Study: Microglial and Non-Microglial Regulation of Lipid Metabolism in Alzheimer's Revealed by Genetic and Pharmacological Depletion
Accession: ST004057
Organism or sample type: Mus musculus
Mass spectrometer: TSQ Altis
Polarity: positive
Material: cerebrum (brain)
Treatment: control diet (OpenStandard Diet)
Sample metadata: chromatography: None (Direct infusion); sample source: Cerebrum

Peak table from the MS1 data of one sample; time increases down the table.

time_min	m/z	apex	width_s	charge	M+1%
0.07	974.5	2.0e5	6	-	-
0.08	703.6	3.2e5	48	-	-
0.08	500.4	2.7e5	19	-	-
0.10	591.2	3.1e5	7	-	-
0.12	662.7	3.8e5	6	-	-
0.12	972.8	2.8e5	41	-	-
0.12	945.2	2.7e5	7	-	-
0.13	844.3	3.3e5	9	-	-
0.13	861.0	2.6e5	8	-	-
0.13	977.3	1.9e5	20	-	-
0.15	584.4	3.9e5	33	-	-
0.15	528.3	3.0e5	46	-	-
0.15	937.6	2.3e5	20	-	-
0.17	992.6	3.2e5	22	-	-
0.17	905.2	2.2e5	15	-	-
0.17	910.3	2.1e5	9	-	-
0.17	638.7	2.1e5	6	-	-
0.17	520.9	1.8e5	6	-	-
0.17	664.0	1.8e5	7	-	-
0.18	687.8	4.1e5	8	-	-
0.18	971.9	2.9e5	49	-	-
0.18	860.1	2.3e5	16	-	-
0.18	610.7	2.2e5	13	-	-
0.18	997.5	2.1e5	7	-	-
0.18	924.3	2.0e5	29	-	-
0.18	555.0	2.0e5	18	-	-
0.20	975.8	2.6e5	5	-	-
0.20	974.7	2.5e5	49	-	-
0.20	988.2	2.4e5	18	-	-
0.22	563.5	2.9e5	39	-	-
0.23	925.6	7.7e5	5	1	55
0.23	953.4	2.5e5	12	-	-
0.23	890.2	2.4e5	11	-	-
0.23	955.4	2.4e5	23	-	-
0.23	965.0	2.0e5	6	-	-
0.25	730.8	4.3e5	13	-	-
0.25	882.8	2.8e5	21	-	-
0.25	874.1	2.5e5	17	-	-
0.25	903.2	2.5e5	10	-	-
0.25	556.5	1.8e5	4	-	-
0.27	905.9	2.3e5	11	-	-
0.27	997.1	2.3e5	18	-	-
0.27	994.7	2.1e5	24	-	-
0.27	902.1	2.0e5	14	-	-
0.27	962.6	1.9e5	44	-	-
0.28	565.7	2.2e5	16	-	-
0.28	976.0	1.8e5	15	-	-
0.30	656.4	4.7e5	5	-	-
0.30	960.3	2.3e5	12	-	-
0.30	937.0	2.2e5	13	-	-
0.30	965.6	2.1e5	33	-	-
0.30	980.7	2.1e5	50	-	-
0.30	921.1	1.9e5	10	-	-
0.30	655.8	1.9e5	11	-	-
0.32	551.3	3.3e5	18	-	-
0.32	858.4	3.2e5	6	-	-
0.32	824.2	3.1e5	5	-	-
0.32	689.2	3.1e5	4	-	-
0.32	619.9	2.9e5	5	-	-
0.32	666.5	2.8e5	11	-	-
0.32	596.6	2.8e5	19	-	-
0.32	718.1	2.6e5	11	-	-
0.32	607.1	2.5e5	10	-	-
0.32	877.5	2.5e5	18	-	-
0.32	946.4	2.2e5	8	-	-
0.32	565.0	2.2e5	14	-	-
0.33	881.5	4.0e5	4	-	-
0.33	857.6	3.5e5	12	-	-
0.33	748.3	3.0e5	13	-	-
0.33	997.6	2.6e5	8	-	-
0.35	586.3	5.2e5	6	-	-
0.35	888.9	3.4e5	8	-	-
0.35	649.1	2.9e5	19	-	-
0.35	887.5	2.9e5	6	-	-
0.35	865.2	2.2e5	19	-	-
0.35	685.9	2.0e5	9	-	-
0.35	862.2	1.9e5	7	-	-
0.37	844.4	3.2e5	9	-	-
0.37	928.1	2.5e5	17	-	-
0.37	621.0	2.5e5	17	-	-
0.37	990.4	2.4e5	12	-	-
0.37	641.2	2.3e5	29	-	-
0.37	677.9	2.1e5	13	-	-
0.38	967.9	4.1e5	10	-	-
0.38	653.2	4.0e5	15	-	-
0.38	828.9	3.6e5	10	-	-
0.38	627.5	3.5e5	42	-	-
0.38	966.7	2.6e5	5	-	-
0.38	909.2	2.6e5	19	-	-
0.38	920.2	2.4e5	17	-	-
0.38	911.0	2.1e5	5	-	-
0.38	714.8	2.1e5	8	-	-
0.38	880.1	1.9e5	11	-	-
0.40	715.6	1.6e6	4	-	-
0.40	578.9	4.7e5	7	-	-
0.40	907.5	4.1e5	8	-	-
0.40	619.2	2.6e5	8	-	-
0.40	824.4	2.6e5	8	-	-
0.42	918.0	2.1e5	30	-	-
0.42	947.3	2.0e5	23	-	-
